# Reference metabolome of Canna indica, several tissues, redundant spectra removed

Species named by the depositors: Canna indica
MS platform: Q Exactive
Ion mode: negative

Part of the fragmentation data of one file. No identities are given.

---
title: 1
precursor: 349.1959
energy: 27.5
peakList:
  59.0136: 11
  70.0767: 15
  96.9603: 4
  293.2119: 44
  311.2228: 100
  312.2253: 13
  313.2288: 8
  319.2275: 9
  349.2008: 35

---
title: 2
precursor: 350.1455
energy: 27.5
peakList:
  61.9883: 100
  119.0502: 16
  135.0451: 9
  161.0244: 4
  163.0398: 10
  181.0506: 20
  197.1182: 9
  293.0459: 5
  307.1914: 27

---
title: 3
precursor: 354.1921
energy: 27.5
peakList:
  59.0137: 6
  61.9883: 100
  72.6197: 4
  92.4237: 4
  98.2064: 17
  103.2197: 4

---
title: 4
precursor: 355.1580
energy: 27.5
peakList:
  99.9258: 54
  115.9207: 30
  116.9285: 100
  117.9287: 6
  199.0068: 9
  355.1575: 82

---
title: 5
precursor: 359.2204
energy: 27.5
peakList:
  59.0137: 21
  277.2170: 100
  278.2204: 11
  359.2201: 22

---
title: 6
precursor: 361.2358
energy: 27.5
peakList:
  59.0138: 21
  279.2328: 100
  280.2362: 12
  361.2358: 23

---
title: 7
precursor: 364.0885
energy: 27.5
peakList:
  61.9883: 100

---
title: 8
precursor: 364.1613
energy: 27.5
peakList:
  59.0138: 11
  61.9883: 100

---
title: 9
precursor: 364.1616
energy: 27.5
peakList:
  59.0138: 100
  60.0170: 8
  61.9883: 83
  219.0690: 12
  220.0710: 17
  288.1345: 9
  302.1682: 6
  303.1656: 13
  304.1659: 90
  305.1652: 10

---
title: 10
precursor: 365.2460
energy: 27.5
peakList:
  52.1672: 48
  55.2109: 51
  61.9883: 100
  64.0261: 48
  71.0742: 45
  71.4158: 74
  93.2185: 47
  93.4726: 49
  119.1692: 53
  177.5694: 52

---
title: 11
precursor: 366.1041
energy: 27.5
peakList:
  61.9883: 100
  72.9930: 4
  135.0452: 10
  197.0455: 5

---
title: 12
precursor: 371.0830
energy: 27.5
peakList:
  85.0295: 7
  191.0561: 100

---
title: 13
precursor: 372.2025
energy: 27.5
peakList:
  61.9883: 100

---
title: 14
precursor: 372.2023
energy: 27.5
peakList:
  61.9883: 100
  69.7736: 5

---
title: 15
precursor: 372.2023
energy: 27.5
peakList:
  61.9883: 100

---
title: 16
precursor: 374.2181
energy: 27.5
peakList:
  61.9883: 100

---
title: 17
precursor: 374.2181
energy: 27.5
peakList:
  61.9883: 100

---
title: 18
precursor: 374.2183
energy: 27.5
peakList:
  59.0138: 7
  61.9883: 100

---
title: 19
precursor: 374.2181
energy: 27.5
peakList:
  61.9883: 100

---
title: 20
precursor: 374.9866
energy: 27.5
peakList:
  59.0138: 100
  157.0356: 4
  174.9924: 14
  201.0254: 61
  202.0271: 7
  210.9281: 7
  217.0028: 51
  232.9753: 8

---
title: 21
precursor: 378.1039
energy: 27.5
peakList:
  61.9883: 100

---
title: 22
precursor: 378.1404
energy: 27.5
peakList:
  61.9883: 100
  197.1182: 10
  315.1444: 16

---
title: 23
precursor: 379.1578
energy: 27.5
peakList:
  99.9258: 73
  115.9207: 36
  116.9286: 100
  117.9289: 6
  379.1579: 78

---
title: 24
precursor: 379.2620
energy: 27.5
peakList:
  57.0834: 48
  61.9883: 100
  78.9609: 54
  97.1342: 70
  187.1267: 58

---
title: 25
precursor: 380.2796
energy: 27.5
peakList:
  59.0138: 100
  69.2535: 12

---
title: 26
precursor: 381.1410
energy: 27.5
peakList:
  74.9907: 25
  91.0220: 41
  93.0013: 9
  159.0846: 100
  160.0874: 6
  161.0642: 11

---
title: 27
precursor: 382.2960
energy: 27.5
peakList:
  59.0138: 100

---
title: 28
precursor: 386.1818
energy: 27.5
peakList:
  61.9883: 100

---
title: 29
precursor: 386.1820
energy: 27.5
peakList:
  61.9883: 100

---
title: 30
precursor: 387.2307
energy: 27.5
peakList:
  59.0138: 74
  61.9882: 100
  64.9340: 48
  75.0267: 46
  127.0721: 44
  340.8375: 53

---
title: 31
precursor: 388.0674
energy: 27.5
peakList:
  61.9883: 100
  269.0453: 13
  325.0714: 51
  326.0748: 6

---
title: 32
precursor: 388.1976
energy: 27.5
peakList:
  61.9883: 100

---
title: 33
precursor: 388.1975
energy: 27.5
peakList:
  61.9883: 100

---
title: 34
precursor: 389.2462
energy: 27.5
peakList:
  59.0138: 99
  61.9882: 55
  80.9652: 100
  182.8359: 36
  255.2323: 39

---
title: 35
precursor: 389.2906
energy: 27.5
peakList:
  59.0138: 100

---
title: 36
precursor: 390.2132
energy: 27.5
peakList:
  61.9883: 100

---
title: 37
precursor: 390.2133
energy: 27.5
peakList:
  61.9883: 100

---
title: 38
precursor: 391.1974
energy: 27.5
peakList:
  59.0138: 100
  61.9883: 5

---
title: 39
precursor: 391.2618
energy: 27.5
peakList:
  59.0138: 100
  61.9881: 33
  98.8608: 13
  152.9957: 18
  190.9263: 11
  253.8350: 11
  255.2327: 47
  323.1785: 11
  387.1493: 11

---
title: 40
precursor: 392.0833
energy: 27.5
peakList:
  59.0137: 4
  61.9883: 100

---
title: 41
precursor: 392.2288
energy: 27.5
peakList:
  61.9883: 100

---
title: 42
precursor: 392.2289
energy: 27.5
peakList:
  61.9883: 100

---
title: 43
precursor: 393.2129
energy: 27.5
peakList:
  59.0138: 100

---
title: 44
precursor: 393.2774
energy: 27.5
peakList:
  61.9882: 34
  63.6416: 26
  70.2940: 100
  85.3055: 28
  101.5001: 28
  149.3317: 32
  217.4306: 31
  390.3144: 31

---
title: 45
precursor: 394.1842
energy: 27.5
peakList:
  61.9883: 100
  394.1849: 5

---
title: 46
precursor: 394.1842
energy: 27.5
peakList:
  61.9883: 100
  394.1841: 7

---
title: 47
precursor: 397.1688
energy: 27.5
peakList:
  79.9574: 5
  95.9523: 2
  96.9601: 1
  353.1789: 2
  369.1738: 1
  397.1685: 100

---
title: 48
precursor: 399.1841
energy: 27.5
peakList:
  61.9883: 1
  79.9574: 6
  95.9524: 1
  96.9601: 1
  399.1842: 100

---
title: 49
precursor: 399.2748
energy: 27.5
peakList:
  52.0321: 86
  78.9590: 100
  89.0552: 75
  170.2215: 91

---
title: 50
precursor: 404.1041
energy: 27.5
peakList:
  61.9883: 100

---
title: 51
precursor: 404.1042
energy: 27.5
peakList:
  61.9883: 100

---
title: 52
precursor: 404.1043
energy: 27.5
peakList:
  61.9883: 100

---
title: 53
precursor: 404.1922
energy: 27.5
peakList:
  61.9883: 100

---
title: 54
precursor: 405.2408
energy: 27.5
peakList:
  59.0137: 15
  61.9883: 100
  69.9960: 14
  70.0000: 19
  78.9589: 28
  127.0844: 9
  152.9959: 43
  202.1593: 10

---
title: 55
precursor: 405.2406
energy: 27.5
peakList:
  59.0137: 12
  61.9883: 100
  62.0817: 8
  78.9590: 18
  141.8916: 7
  152.9956: 22
  222.8918: 8

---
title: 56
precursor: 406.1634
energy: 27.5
peakList:
  61.9883: 100

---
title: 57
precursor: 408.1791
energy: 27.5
peakList:
  61.9883: 100

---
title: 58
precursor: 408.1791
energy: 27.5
peakList:
  61.9883: 100
  161.0242: 10

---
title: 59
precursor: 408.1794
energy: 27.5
peakList:
  61.9883: 100
  112.9857: 5
  133.0293: 4
  161.0243: 13

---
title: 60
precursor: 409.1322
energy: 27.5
peakList:
  61.9883: 55
  99.9258: 67
  115.9208: 59
  116.9286: 71
  133.0296: 28
  150.0324: 11
  161.0244: 100
  387.0895: 12
  391.1215: 22
  409.1320: 19

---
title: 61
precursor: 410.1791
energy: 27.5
peakList:
  61.9883: 100
  325.2025: 5
  410.1792: 7

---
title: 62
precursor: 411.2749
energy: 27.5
peakList:
  59.0138: 100

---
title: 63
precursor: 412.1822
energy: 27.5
peakList:
  59.0138: 4
  61.9883: 100
  187.1338: 5
  349.1864: 16

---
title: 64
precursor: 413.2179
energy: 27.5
peakList:
  59.0138: 100

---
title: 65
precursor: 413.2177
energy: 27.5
peakList:
  59.0138: 100

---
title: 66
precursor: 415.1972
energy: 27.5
peakList:
  59.0138: 100

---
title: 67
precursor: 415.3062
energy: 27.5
peakList:
  59.0138: 100

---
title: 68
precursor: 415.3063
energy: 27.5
peakList:
  59.0138: 100

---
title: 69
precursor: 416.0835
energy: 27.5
peakList:
  61.9883: 100

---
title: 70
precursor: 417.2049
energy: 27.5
peakList:
  59.0139: 100
  61.9884: 63
  102.9432: 14
  267.7230: 13
  315.3150: 14
  335.2223: 36
  375.9641: 13

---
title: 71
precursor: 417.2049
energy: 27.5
peakList:
  59.0139: 100
  61.9884: 63
  102.9432: 14
  267.7230: 13
  315.3150: 14
  335.2223: 36
  375.9641: 13

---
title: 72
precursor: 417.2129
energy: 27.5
peakList:
  59.0138: 100
  61.9883: 4

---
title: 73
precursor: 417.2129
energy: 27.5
peakList:
  59.0137: 6
  60.9931: 12
  61.9883: 100
  69.9688: 7
  88.9880: 73

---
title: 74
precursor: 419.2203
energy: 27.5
peakList:
  59.0137: 46
  61.9881: 100
  75.1003: 23
  105.0188: 42
  291.0703: 29
  302.3690: 30
  365.8555: 31
  401.2330: 34

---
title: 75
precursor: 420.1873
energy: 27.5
peakList:
  61.9883: 100
  147.0453: 5
  164.0716: 9
  167.0713: 7
  168.1140: 4
  186.1246: 10
  201.1132: 6
  210.1245: 5
  357.1917: 6
  376.1876: 25

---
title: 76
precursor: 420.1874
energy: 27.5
peakList:
  61.9883: 100

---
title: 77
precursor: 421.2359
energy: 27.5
peakList:
  78.9591: 5
  110.9854: 6
  163.1128: 100
  185.0220: 9
  339.2326: 77
  340.2360: 9

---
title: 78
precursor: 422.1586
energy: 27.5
peakList:
  61.9883: 100

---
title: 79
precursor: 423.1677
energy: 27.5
peakList:
  59.0137: 5
  61.9883: 46
  78.9590: 44
  96.9602: 100
  96.9697: 79
  135.0452: 5
  161.0244: 5
  201.1135: 4
  325.2026: 10
  363.1481: 6

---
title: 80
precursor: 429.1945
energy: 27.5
peakList:
  99.9258: 5
  100.9336: 5
  115.9207: 100
  116.9207: 4
  116.9286: 6
  172.9545: 5
  429.1945: 7

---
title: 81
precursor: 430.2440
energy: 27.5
peakList:
  61.9883: 100
  78.9591: 10
  152.9958: 17

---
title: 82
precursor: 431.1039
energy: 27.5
peakList:
  60.9931: 13
  88.9880: 100

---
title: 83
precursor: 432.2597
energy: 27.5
peakList:
  61.9883: 100
  78.9592: 5
  152.9959: 8

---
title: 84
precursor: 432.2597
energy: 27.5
peakList:
  61.9883: 100
  78.9591: 8
  152.9959: 10

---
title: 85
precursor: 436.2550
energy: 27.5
peakList:
  61.9883: 100
  159.0451: 6
  251.0712: 9
  373.2591: 13

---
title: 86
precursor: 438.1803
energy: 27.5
peakList:
  61.9883: 100
  71.3214: 5

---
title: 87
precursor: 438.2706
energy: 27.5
peakList:
  61.9883: 100
  187.0763: 7
  293.1029: 4
  375.2747: 10

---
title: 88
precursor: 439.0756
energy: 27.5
peakList:
  78.9590: 22
  96.9601: 100
  96.9695: 48

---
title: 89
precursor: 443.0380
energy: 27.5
peakList:
  59.0137: 67
  115.0250: 9
  117.0044: 6
  159.0148: 91
  160.0162: 5
  201.0254: 28
  259.0161: 4
  301.0265: 100
  302.0280: 13

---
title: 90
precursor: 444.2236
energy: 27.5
peakList:
  59.0138: 4
  61.9883: 100

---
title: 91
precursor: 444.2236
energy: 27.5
peakList:
  61.9883: 100

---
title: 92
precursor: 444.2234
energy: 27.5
peakList:
  61.9883: 100
  161.0243: 6
  211.1339: 4

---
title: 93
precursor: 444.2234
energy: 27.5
peakList:
  61.9883: 100
  161.0243: 6
  211.1339: 4

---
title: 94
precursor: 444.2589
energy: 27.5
peakList:
  61.9883: 100
  277.2170: 26

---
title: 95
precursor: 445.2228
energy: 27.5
peakList:
  59.0138: 48
  61.9883: 24
  161.0244: 79
  175.0400: 85
  212.0480: 14
  227.1078: 45
  280.1105: 14
  409.2011: 15
  427.2121: 94
  445.2208: 100

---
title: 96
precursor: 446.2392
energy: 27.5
peakList:
  61.9883: 100
  152.9956: 4

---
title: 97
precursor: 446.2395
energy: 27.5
peakList:
  61.9883: 100

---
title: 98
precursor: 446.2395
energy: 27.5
peakList:
  59.0138: 7
  61.9883: 65
  78.9591: 52
  96.9696: 6
  152.9958: 100
  171.0061: 4

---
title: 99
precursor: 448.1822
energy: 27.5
peakList:
  59.0138: 9
  61.9883: 100

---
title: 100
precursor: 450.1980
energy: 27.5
peakList:
  61.9883: 100
